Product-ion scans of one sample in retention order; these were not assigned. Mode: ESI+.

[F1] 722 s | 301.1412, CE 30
106.065/0.01
301.143/1.00

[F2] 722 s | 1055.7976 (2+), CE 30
73.047/0.38
91.057/0.61
167.056/0.56
221.084/0.13
223.064/0.25
225.043/0.61
239.095/0.90
240.096/0.18
285.010/0.36
299.062/1.00
300.063/0.26
355.070/0.85
356.071/0.29
357.068/0.14
359.029/0.52
360.029/0.15
429.089/0.30
430.089/0.14

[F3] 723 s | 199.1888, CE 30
74.096/0.02
80.948/0.01
82.945/0.01
100.076/0.01
199.189/1.00

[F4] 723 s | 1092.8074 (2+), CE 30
73.047/0.50
91.057/0.57
149.045/0.18
167.056/0.52
221.084/0.17
223.064/0.22
225.043/0.62
239.095/0.84
240.096/0.17
285.010/0.42
299.062/1.00
300.063/0.28
355.070/0.77
356.071/0.26
359.029/0.50
360.029/0.16
371.101/0.13
429.089/0.28

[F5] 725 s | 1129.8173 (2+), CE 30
73.047/0.37
91.057/0.56
149.045/0.16
167.055/0.51
221.085/0.19
223.063/0.21
225.043/0.59
239.095/0.88
240.096/0.17
285.010/0.36
299.062/1.00
300.062/0.25
355.070/0.84
356.071/0.28
357.068/0.14
359.028/0.49
360.029/0.15
429.089/0.32

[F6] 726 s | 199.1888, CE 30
74.097/0.02
80.948/0.01
83.086/0.01
100.076/0.01
199.189/1.00

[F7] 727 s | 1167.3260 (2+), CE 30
73.047/0.40
91.057/0.61
167.056/0.55
223.063/0.19
225.043/0.62
226.043/0.13
239.095/0.91
240.096/0.21
285.010/0.38
299.062/1.00
300.062/0.30
301.060/0.16
355.070/0.83
356.071/0.31
357.068/0.19
359.028/0.52
360.029/0.18
429.089/0.27

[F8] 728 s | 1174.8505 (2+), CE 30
73.047/0.18
91.057/0.38
167.055/0.52
221.085/0.15
225.043/0.53
226.043/0.13
239.095/1.00
240.096/0.29
241.092/0.16
285.009/0.12
295.104/0.23
299.062/0.54
300.062/0.18
355.070/0.33
356.070/0.13
359.028/0.20
369.122/0.13
429.089/0.15

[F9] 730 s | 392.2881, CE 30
71.086/0.14
72.089/0.03
149.023/1.00
150.027/0.50
167.034/0.14
168.038/0.06

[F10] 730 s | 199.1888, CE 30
74.097/0.01
80.948/0.01
199.189/1.00

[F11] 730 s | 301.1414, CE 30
106.065/0.01
301.143/1.00

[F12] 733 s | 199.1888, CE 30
74.097/0.01
80.948/0.01
199.189/1.00

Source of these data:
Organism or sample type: Arabidopsis thaliana
Mass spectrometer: Thermo Q Exactive HF hybrid Orbitrap
Material: plant tissue
Method: lipidomics, CSH C18, positive mode
Data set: Arabidopsis Nit1 knockout metabolomics
Repository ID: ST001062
